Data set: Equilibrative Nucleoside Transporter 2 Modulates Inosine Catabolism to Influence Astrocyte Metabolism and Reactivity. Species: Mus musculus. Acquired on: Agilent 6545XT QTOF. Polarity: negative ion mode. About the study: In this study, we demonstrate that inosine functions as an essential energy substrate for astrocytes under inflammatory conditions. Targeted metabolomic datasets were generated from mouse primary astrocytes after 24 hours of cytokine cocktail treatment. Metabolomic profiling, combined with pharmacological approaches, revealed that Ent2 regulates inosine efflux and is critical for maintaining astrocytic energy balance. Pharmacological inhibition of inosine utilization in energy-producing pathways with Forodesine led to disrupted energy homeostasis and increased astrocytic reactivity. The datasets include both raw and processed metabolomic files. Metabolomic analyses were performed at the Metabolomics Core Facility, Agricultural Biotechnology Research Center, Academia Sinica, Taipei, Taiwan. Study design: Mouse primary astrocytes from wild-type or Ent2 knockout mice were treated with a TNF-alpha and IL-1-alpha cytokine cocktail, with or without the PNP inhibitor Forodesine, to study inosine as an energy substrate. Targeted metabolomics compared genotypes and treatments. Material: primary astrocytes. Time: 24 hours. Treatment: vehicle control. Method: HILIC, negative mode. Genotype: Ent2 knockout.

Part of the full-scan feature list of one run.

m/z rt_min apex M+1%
98.9 0.14 2.2e4 -
100.9 0.14 5.3e3 -
83.0 0.14 1.2e3 -
85.0 0.15 4.0e2 -
695.3 0.80 9.3e2 -
222.9 0.82 2.9e3 -
417.3 0.82 2.9e3 20
165.0 0.82 1.3e3 -
91.0 0.82 8.8e2 -
239.1 0.82 7.2e2 -
389.3 0.83 5.8e4 13
59.0 0.83 3.1e4 2
374.2 0.83 1.3e3 -
293.2 0.83 1.2e3 -
339.2 0.83 8.4e2 -
434.3 0.83 6.5e2 -
265.1 0.84 1.9e3 -
325.2 0.84 1.0e3 -
473.2 0.85 9.5e2 -
219.9 0.85 3.9e2 -
311.2 0.85 1.1e3 -
215.9 0.87 3.7e3 -
453.9 0.87 4.1e2 -
217.9 0.88 2.3e3 -
449.9 0.88 7.3e2 -
451.9 0.89 8.5e2 -
198.9 0.90 1.8e3 -
102.0 0.90 4.2e2 -
283.3 0.90 4.3e3 -
324.8 0.90 3.9e2 -
255.2 0.91 1.1e4 13
320.8 0.91 9.3e2 -
338.8 0.92 3.9e2 -
157.0 0.95 5.7e2 -
201.0 0.95 1.1e3 -
217.0 0.95 6.8e2 -
173.0 0.96 5.9e2 -
119.0 0.97 6.4e2 -
201.0 0.98 8.9e2 -
69.0 1.03 4.0e2 -
102.0 1.05 4.5e2 -
336.8 1.06 4.3e2 -
322.8 1.10 9.7e2 -
324.8 1.10 4.2e2 -
215.9 1.20 1.5e3 -
198.9 1.20 7.2e2 -
217.9 1.20 8.7e2 -
102.0 1.20 5.4e2 -
200.9 1.20 4.2e2 -
220.9 1.21 1.4e4 -
222.9 1.21 7.5e3 -
236.9 1.22 2.6e3 -
98.9 1.23 2.4e6 0
83.0 1.23 1.4e5 -
85.0 1.23 3.4e4 -
238.9 1.23 1.7e3 -
201.0 1.23 8.6e2 -
69.0 1.23 4.6e2 -
240.9 1.23 4.3e2 -
224.9 1.24 1.0e3 -
141.0 1.24 9.1e2 -
114.0 1.25 7.4e3 -
67.0 1.25 6.4e3 -
69.0 1.25 2.3e3 -
103.0 1.25 2.2e3 -
249.0 1.25 2.1e3 -
57.0 1.25 4.8e2 -
283.3 1.25 1.1e3 -
62.0 1.26 1.5e4 -
255.2 1.26 2.7e3 17
77.0 1.26 2.5e3 -
183.9 1.26 1.9e3 -
239.0 1.26 1.1e3 -
59.0 1.26 1.0e3 -
95.0 1.26 5.2e2 -
209.9 1.26 3.9e2 -
342.0 1.27 1.2e3 -
147.0 1.27 1.0e3 -
285.0 1.27 8.1e2 -
185.9 1.27 6.3e2 -
227.1 1.27 4.4e2 -
229.0 1.28 3.4e3 -
344.0 1.28 2.6e3 -
199.2 1.28 1.3e3 -
75.0 1.29 1.9e4 -
146.0 1.29 9.2e2 -
77.0 1.29 7.2e2 -
500.3 1.30 5.2e3 19
83.0 1.30 1.3e3 -
316.9 1.30 2.1e3 -
318.9 1.30 1.4e3 -
134.0 1.30 1.0e3 -
80.9 1.45 1.2e3 -
229.0 1.45 7.6e2 -
78.9 1.48 1.1e3 -
344.0 1.49 1.3e3 -
208.0 1.50 6.5e2 -
107.0 1.50 4.0e2 -
80.0 1.50 8.2e2 -
239.0 1.51 2.4e4 5
124.0 1.51 3.9e3 -
148.0 1.51 6.2e2 -
261.0 1.51 4.3e2 -
130.0 1.52 2.3e3 -
205.0 1.52 3.9e2 -
115.0 1.52 3.8e2 -
71.0 1.53 4.6e2 -
269.0 1.66 3.9e2 -
134.0 1.69 4.5e3 -
141.0 1.71 1.2e3 -
77.0 1.72 4.7e2 -
112.1 1.79 6.1e2 -
121.0 1.79 1.4e3 -
165.0 1.81 5.3e2 -
135.0 1.82 1.6e3 -
95.0 1.85 4.0e2 -
198.0 1.86 5.1e3 11
134.0 1.86 3.6e3 10
92.9 1.86 2.2e3 -
135.0 1.86 2.2e3 -
94.9 1.86 1.3e3 -
237.0 1.86 1.1e3 -
258.9 1.87 3.7e3 17
233.1 1.87 1.6e3 -
166.0 1.87 1.4e3 -
189.0 1.87 1.2e3 -
257.9 1.87 6.9e2 -
146.0 1.87 5.8e2 -
234.0 1.88 5.4e2 -
199.0 1.89 1.3e3 -
97.0 1.89 1.9e3 -
53.0 1.93 4.0e2 -
199.0 2.07 9.3e2 -
258.9 2.09 3.6e3 13
203.0 2.09 7.0e2 -
146.0 2.10 1.4e3 -
257.9 2.10 7.7e2 -
97.0 2.10 6.3e2 -
130.9 2.10 5.3e2 -
128.9 2.10 4.8e2 -
232.9 2.11 6.7e2 -
134.9 2.11 4.2e2 -
134.9 2.11 4.0e2 -
98.9 2.12 1.7e5 1
83.0 2.12 1.1e4 -
85.0 2.12 3.1e3 -
92.9 2.12 1.8e3 -
175.1 2.12 6.2e2 -
157.0 2.13 1.5e3 -
118.0 2.14 5.5e2 -
94.9 2.14 9.3e2 -
219.0 2.14 5.8e2 -
67.0 2.15 5.8e2 -
160.8 2.16 3.7e2 -
164.1 2.21 7.0e2 -
187.0 2.24 3.9e2 -
89.0 2.25 1.0e3 -
146.0 2.25 6.6e2 -
257.9 2.25 4.7e2 -
355.1 2.27 5.1e2 -
216.1 2.34 2.1e3 -
159.1 2.34 1.4e3 -
260.1 2.35 4.6e3 8
218.1 2.38 1.4e3 -
329.1 2.38 4.9e2 -
154.9 2.39 4.2e2 -
173.0 2.41 5.3e2 -
59.0 2.41 4.2e2 -
141.0 2.42 4.9e2 -
130.1 2.43 2.1e3 -
72.0 2.45 1.2e3 -
214.0 2.49 5.4e4 6
197.0 2.49 1.3e3 -
117.0 2.49 7.9e2 -
140.0 2.49 4.5e2 -
134.1 2.50 5.2e2 -
65.0 2.51 6.0e2 -
328.0 2.53 7.1e3 9
219.0 2.53 7.4e2 -
108.0 2.53 4.3e2 -
151.0 2.54 3.0e3 -
148.0 2.54 6.6e2 -
334.1 2.54 4.2e2 -
212.0 2.54 7.6e2 -
237.1 2.56 6.0e3 -
128.0 2.57 1.1e4 4
146.0 2.57 1.0e3 -
74.0 2.57 5.0e2 -
84.0 2.57 4.0e2 -
82.0 2.57 3.9e2 -
98.0 2.57 3.8e2 -
173.0 2.63 4.8e2 -
165.0 2.66 1.4e3 -
121.0 2.68 4.4e3 9
77.0 2.72 1.7e3 -
249.0 2.72 1.6e3 -
190.0 2.72 5.1e2 -
124.0 2.74 4.3e4 -
146.0 2.74 1.1e3 -
271.0 2.79 1.8e3 -
124.0 2.88 4.6e4 -
352.1 2.88 2.6e3 -
59.0 2.88 7.5e2 -
141.0 2.88 5.7e2 -
287.0 2.88 3.8e2 -
180.1 2.93 4.6e2 -
271.0 2.96 1.7e3 -
116.1 2.96 7.5e2 -
237.1 2.99 1.3e3 -
181.1 3.02 4.3e2 -
128.0 3.03 4.5e3 -
124.0 3.05 1.2e5 1
80.0 3.05 4.6e4 1
249.0 3.05 3.0e3 -
146.0 3.08 4.5e2 -
249.0 3.12 1.5e3 -
201.0 3.13 1.3e3 -
181.1 3.13 9.6e2 -
173.0 3.13 4.4e2 -
217.0 3.14 1.8e3 -
187.1 3.18 5.5e2 -
197.0 3.21 5.2e2 -
154.9 3.23 8.1e2 -
173.0 3.23 1.2e3 -
95.0 3.23 6.1e2 -
77.0 3.24 1.9e3 -
135.0 3.25 6.1e2 -
114.1 3.26 1.1e3 -
119.0 3.29 3.3e3 -
294.9 3.29 1.0e3 -
159.0 3.29 4.8e2 -
141.0 3.30 2.6e3 -
392.9 3.30 1.8e3 -
490.9 3.30 1.4e3 -
644.8 3.30 4.8e2 -
394.9 3.30 4.0e2 -
115.0 3.31 1.2e3 -
492.9 3.31 4.3e2 -
312.9 3.32 5.0e2 -
408.9 3.33 3.9e3 -
506.9 3.33 3.0e3 11
588.8 3.33 2.9e3 11
310.9 3.33 2.3e3 -
688.8 3.33 1.9e3 -
590.8 3.33 1.4e3 -
410.9 3.33 8.5e2 -
840.7 3.33 4.9e2 -
604.9 3.33 1.9e3 -
686.8 3.34 4.3e3 12
784.8 3.34 3.5e3 15
884.8 3.34 1.5e3 -
606.9 3.34 8.6e2 -
690.8 3.34 3.8e2 -
882.8 3.35 2.6e3 24
786.8 3.35 2.0e3 14
508.9 3.35 1.0e3 -
886.8 3.35 4.1e2 -
982.7 3.36 2.2e3 19
1176.7 3.36 5.3e2 -
980.7 3.37 2.5e3 -
1078.7 3.37 1.1e3 32
1080.7 3.37 9.9e2 -
1276.7 3.37 3.8e2 -
61.0 3.38 5.9e2 -
981.7 3.39 6.4e2 -
1178.7 3.40 6.5e2 -
650.9 3.42 1.6e3 -
745.9 3.43 2.6e3 -
648.9 3.43 1.4e4 -
157.0 3.44 3.7e5 2
59.0 3.44 1.7e5 1
353.9 3.44 4.2e3 -
646.9 3.45 4.6e4 8
744.9 3.46 3.1e4 -
255.0 3.46 2.3e4 -
746.8 3.46 1.2e4 -
159.0 3.48 1.6e4 -
355.9 3.48 8.3e2 -
842.8 3.48 1.7e4 -
1039.8 3.48 9.1e2 -
748.8 3.49 1.7e3 -
1138.8 3.50 9.4e2 -
1040.8 3.51 1.9e3 -
844.8 3.52 7.7e3 13
352.9 3.53 9.8e4 -
452.9 3.53 1.8e4 8
843.8 3.53 1.7e3 -
451.9 3.53 4.8e3 -
1334.7 3.53 5.6e2 -
1285.7 3.53 3.9e2 -
354.9 3.54 1.3e4 -
942.8 3.54 3.9e3 -
941.8 3.54 1.1e3 -
1136.8 3.54 1.1e3 -
1042.8 3.54 5.3e2 -
990.8 3.54 3.7e2 -
454.9 3.55 1.2e3 -
256.0 3.55 1.2e3 -
552.9 3.55 1.0e3 -
118.1 3.55 3.7e2 -
1038.8 3.56 2.5e3 -
1186.7 3.57 3.9e2 93
944.8 3.58 8.7e2 -
1234.7 3.58 6.7e2 85
1041.8 3.58 5.3e2 -
1236.7 3.59 8.4e2 -
160.0 3.60 6.1e2 -
548.9 3.61 4.2e4 7
940.8 3.61 6.1e3 -
450.9 3.62 9.4e4 -
257.0 3.62 2.4e3 -
1088.8 3.62 4.0e2 -
550.9 3.63 1.1e4 -
1137.8 3.63 6.7e2 -
356.9 3.64 6.7e2 -
943.8 3.65 6.3e2 -
88.0 3.69 1.1e3 -
866.8 3.73 5.1e2 -
964.8 3.73 4.2e2 -
1120.8 3.73 3.9e2 -
630.9 3.75 1.2e4 9
728.9 3.75 6.5e3 11
826.9 3.75 4.7e3 15
924.8 3.75 1.8e3 -
1022.8 3.75 9.8e2 28
670.8 3.75 5.3e2 -
434.9 3.76 3.4e4 5
337.0 3.76 3.2e4 5
239.0 3.76 1.6e4 4
532.9 3.76 1.5e4 6
712.9 3.76 5.6e3 -
810.9 3.76 3.8e3 -
1006.8 3.76 9.1e2 -
419.0 3.77 3.5e4 5
516.9 3.77 1.5e4 -
614.9 3.77 9.9e3 -
696.9 3.77 6.9e3 -
794.9 3.77 5.3e3 -
518.9 3.77 1.9e3 -
616.9 3.77 1.9e3 -
714.9 3.77 1.8e3 -
321.0 3.78 3.9e4 5
501.0 3.78 1.9e4 -
583.0 3.78 1.7e4 8
681.0 3.78 1.1e4 -
599.0 3.78 1.0e4 -
763.0 3.78 7.7e3 -
778.9 3.78 5.9e3 -
503.0 3.78 1.6e3 -
1024.8 3.78 7.2e2 -
403.0 3.78 5.9e4 5
485.0 3.78 4.0e4 6
665.0 3.78 2.0e4 8
747.0 3.78 1.5e4 10
927.0 3.78 2.2e3 -
1009.0 3.78 1.0e3 -
97.0 3.78 4.4e2 -
141.0 3.79 8.1e5 3
223.0 3.79 8.3e4 3
567.0 3.79 3.3e4 8
829.0 3.79 5.9e3 13
911.0 3.79 2.7e3 17
993.0 3.79 1.6e3 24
305.0 3.80 1.9e5 4
649.0 3.80 3.9e4 8
731.0 3.80 2.9e4 9
1075.0 3.80 8.0e2 -
1157.0 3.80 4.9e2 -
387.0 3.81 2.5e5 5
469.0 3.81 1.3e5 6
551.0 3.81 7.2e4 7
633.0 3.81 6.1e4 8
715.0 3.81 3.8e4 10
813.0 3.81 1.2e4 13
895.0 3.81 4.3e3 19
879.0 3.81 3.5e3 16
977.0 3.81 2.8e3 21
1059.0 3.81 9.8e2 40
1043.0 3.81 6.8e2 -
985.0 3.81 6.1e2 -
1141.0 3.81 5.5e2 -
1018.0 3.81 3.7e2 -
797.0 3.82 1.2e4 12
143.0 3.82 2.8e3 -
345.0 3.82 1.9e3 -
961.0 3.82 1.6e3 -
739.0 3.82 8.7e2 -
821.0 3.82 6.3e2 -
1001.0 3.82 6.3e2 -
903.0 3.82 4.7e2 -
1067.0 3.82 4.6e2 -
575.0 3.83 1.3e3 -
657.0 3.83 1.2e3 -
919.0 3.83 8.5e2 -
411.0 3.83 2.5e3 -
591.0 3.83 1.6e3 -
493.0 3.83 1.5e3 -
755.0 3.83 1.3e3 -
673.0 3.83 1.2e3 -
427.0 3.83 1.2e3 -
